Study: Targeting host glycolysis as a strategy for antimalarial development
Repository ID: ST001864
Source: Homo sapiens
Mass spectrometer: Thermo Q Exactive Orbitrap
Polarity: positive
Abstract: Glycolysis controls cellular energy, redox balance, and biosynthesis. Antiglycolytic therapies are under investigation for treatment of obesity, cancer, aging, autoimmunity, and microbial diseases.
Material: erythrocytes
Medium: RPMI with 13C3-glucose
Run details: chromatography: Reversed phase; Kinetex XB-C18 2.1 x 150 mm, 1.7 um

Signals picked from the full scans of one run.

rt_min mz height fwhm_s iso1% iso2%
1.63 278.081 2.6e5 7 - -
1.63 333.064 1.1e5 11 - -
1.63 225.939 6.1e4 4 - -
1.64 172.977 2.3e5 4 - -
1.64 191.978 2.0e5 6 - -
1.64 135.945 1.9e5 6 - -
1.66 79.056 1.7e5 15 - -
1.67 361.002 2.2e5 5 - -
1.68 340.081 2.8e5 4 - -
1.68 173.523 2.7e5 5 - -
1.68 324.412 1.7e5 4 - -
1.68 230.983 1.1e5 8 - -
1.68 637.157 7.7e4 5 - -
1.69 653.122 2.6e5 4 - -
1.69 451.034 2.6e5 3 - -
1.69 245.059 2.3e5 4 - -
1.69 546.190 2.1e5 4 - -
1.69 79.042 2.1e5 16 - -
1.69 597.218 1.9e5 3 - -
1.69 132.097 1.6e5 8 - -
1.69 158.081 8.4e4 8 - -
1.69 207.000 8.3e4 5 - -
1.69 671.093 8.0e4 4 - -
1.70 174.992 2.0e5 4 - -
1.70 113.009 1.6e5 3 - -
1.70 180.946 1.5e5 15 - -
1.70 119.018 1.3e5 3 - -
1.70 307.083 1.2e5 5 - -
1.71 311.996 9.8e4 4 - -
1.71 219.018 6.7e4 3 - -
1.72 78.014 1.5e5 6 - -
1.72 165.938 9.0e4 6 - -
1.72 211.962 8.0e4 5 - -
1.73 122.060 1.9e5 4 - -
1.73 79.045 1.8e5 7 - -
1.73 139.021 8.0e4 3 - -
1.73 185.985 7.1e4 8 - -
1.73 163.060 4.5e4 6 - -
1.74 627.174 1.6e5 2 - -
1.74 170.097 8.7e4 5 - -
1.74 166.070 7.6e4 4 - -
1.74 207.174 7.5e4 4 - -
1.74 239.975 5.6e4 6 - -
1.75 358.047 1.8e5 3 - -
1.75 277.062 7.1e4 6 - -
1.75 171.076 5.6e4 4 - -
1.75 223.968 5.4e4 5 - -
1.76 219.010 7.8e4 8 - -
1.76 183.138 7.0e4 6 - -
1.76 201.123 4.0e4 3 - -
1.77 108.001 2.1e5 6 - -
1.77 470.144 1.8e5 4 - -
1.77 370.052 6.1e4 6 - -
1.77 153.055 4.9e4 5 - -
1.78 152.952 1.6e5 3 - -
1.78 215.125 5.9e4 6 - -
1.78 169.087 5.8e4 11 - -
1.79 141.984 1.6e5 56 - -
1.79 156.102 5.1e4 4 - -
1.80 115.112 1.2e5 4 - -
1.80 155.975 7.6e4 4 - -
1.80 221.949 4.6e4 6 - -
1.81 213.959 2.0e5 4 - -
1.81 205.097 1.3e5 5 - -
1.81 139.963 5.5e4 7 - -
1.81 185.129 5.1e4 8 - -
1.82 176.972 2.1e5 7 - -
1.82 148.097 4.8e4 5 - -
1.82 150.063 4.5e4 9 - -
1.83 85.066 2.0e5 7 - -
1.83 122.060 1.9e5 6 - -
1.83 147.044 1.5e5 10 - -
1.83 227.201 1.2e5 6 - -
1.83 197.944 7.3e4 13 - -
1.83 375.224 6.0e4 16 - -
1.83 139.039 5.8e4 4 - -
1.83 142.967 5.7e4 8 - -
1.84 108.001 2.7e5 5 - -
1.84 126.494 2.4e5 4 - -
1.85 152.952 9.8e4 7 - -
1.85 193.953 9.5e4 11 - -
1.85 248.148 9.1e4 5 - -
1.85 181.159 4.5e4 7 - -
1.85 175.112 4.3e4 7 - -
1.87 79.502 2.4e5 15 - -
1.87 139.021 1.6e5 6 - -
1.87 292.103 1.2e5 10 - -
1.87 363.253 6.3e4 15 - -
1.87 204.087 6.3e4 9 - -
1.87 221.154 5.2e4 5 - -
1.87 215.139 4.7e4 4 - -
1.88 175.108 6.9e4 19 - -
1.88 158.042 4.3e4 5 - -
1.88 178.090 3.9e4 5 - -
1.89 221.973 2.0e5 8 - -
1.89 140.071 1.6e5 22 - -
1.89 118.006 1.5e5 11 - -
1.89 177.949 4.5e4 4 - -
1.90 122.060 2.5e5 4 - -
1.90 198.957 7.4e4 9 - -
1.91 121.069 1.3e5 14 - -
1.91 189.066 5.2e4 7 - -
1.92 126.494 1.6e5 6 - -
1.92 128.514 1.0e5 6 - -
1.92 139.087 9.1e4 13 - -
1.92 213.142 5.4e4 4 - -
1.93 90.508 1.6e5 32 - -
1.93 227.164 7.9e4 10 - -
1.94 136.953 1.3e5 10 - -
1.94 177.958 5.4e4 8 - -
1.94 162.968 4.5e4 8 - -
1.95 122.060 2.6e5 11 - -
1.95 241.216 8.9e4 10 - -
1.95 242.158 8.0e4 8 - -
1.96 314.085 1.9e5 14 - -
1.96 118.943 1.9e5 8 - -
1.96 90.948 1.8e5 37 - -
1.96 218.139 1.7e5 15 - -
1.96 155.143 1.2e5 10 - -
1.96 234.097 1.1e5 11 - -
1.96 144.938 9.5e4 6 - -
1.96 162.076 8.3e4 4 - -
1.96 238.928 7.5e4 8 - -
1.97 344.091 1.4e5 4 - -
1.97 256.082 1.4e5 10 - -
1.97 266.233 1.2e5 6 - -
1.97 153.055 1.1e5 4 - -
1.97 154.061 9.5e4 13 - -
1.97 143.070 8.6e4 11 - -
1.98 372.102 8.1e4 9 - -
1.98 155.070 7.2e4 8 - -
1.99 238.071 1.5e5 13 - -
1.99 139.963 1.1e5 4 - -
1.99 185.984 9.8e4 10 - -
1.99 142.061 9.5e4 5 - -
1.99 133.065 9.3e4 6 - -
1.99 161.060 9.0e4 7 - -
1.99 125.964 8.5e4 11 - -
1.99 102.128 8.4e4 12 - -
1.99 78.014 8.4e4 4 - -
1.99 185.117 8.2e4 6 - -
1.99 330.058 7.7e4 15 - -
1.99 104.043 7.5e4 6 - -
1.99 189.127 5.4e4 12 - -
1.99 327.008 4.1e4 6 - -
2.00 76.999 1.3e5 9 - -
2.00 69.035 7.2e4 7 - -
2.02 139.087 7.9e4 3 - -
2.02 181.086 7.2e4 9 - -
2.03 117.006 1.4e5 5 - -
2.03 419.315 9.1e4 39 - -
2.03 146.118 7.1e4 20 - -
2.04 112.018 1.5e5 15 - -
2.04 108.001 1.4e5 10 - -
2.04 176.038 1.0e5 3 - -
2.04 131.113 9.2e4 4 - -
2.04 118.050 7.8e4 29 - -
2.04 137.071 7.5e4 6 - -
2.04 119.090 5.1e4 4 - -
2.04 116.090 3.8e4 4 - -
2.04 215.139 3.6e4 4 - -
2.06 317.115 2.1e5 10 - -
2.06 322.107 1.8e5 6 - -
2.06 79.520 7.6e4 10 - -
2.07 140.951 2.6e5 55 - -
2.07 229.975 1.4e5 5 - -
2.07 126.972 1.2e5 11 - -
2.07 72.938 8.9e4 16 - -
2.07 324.217 6.9e4 4 - -
2.08 108.045 7.9e4 8 - -
2.09 392.287 7.9e4 13 - -
2.10 140.071 1.5e5 6 - -
2.10 98.962 1.2e5 16 - -
2.10 78.995 1.1e5 11 - -
2.11 111.969 1.2e5 36 - -
2.11 133.975 9.6e4 35 - -
2.11 201.008 7.1e4 6 - -
2.11 152.032 7.1e4 4 - -
2.11 78.014 6.9e4 6 - -
2.12 117.960 1.1e5 44 - -
2.12 79.105 1.0e5 8 - -
2.12 139.963 8.9e4 30 - -
2.12 340.046 8.0e4 21 - -
2.12 78.998 7.3e4 6 - -
2.13 177.958 8.8e4 11 - -
2.13 164.079 8.2e4 6 - -
2.13 165.983 8.1e4 13 - -
2.13 161.012 8.0e4 10 - -
2.14 303.059 2.2e5 46 - -
2.14 217.957 2.0e5 17 - -
2.14 155.974 1.1e5 12 - -
2.14 363.253 1.1e5 5 - -
2.14 177.128 8.1e4 9 - -
2.14 201.123 7.9e4 12 - -
2.14 183.175 7.3e4 6 - -
2.14 157.061 7.1e4 19 - -
2.14 232.980 6.5e4 8 - -
2.14 185.129 6.0e4 6 - -
2.14 195.138 6.0e4 7 - -
2.15 118.968 9.2e4 38 - -
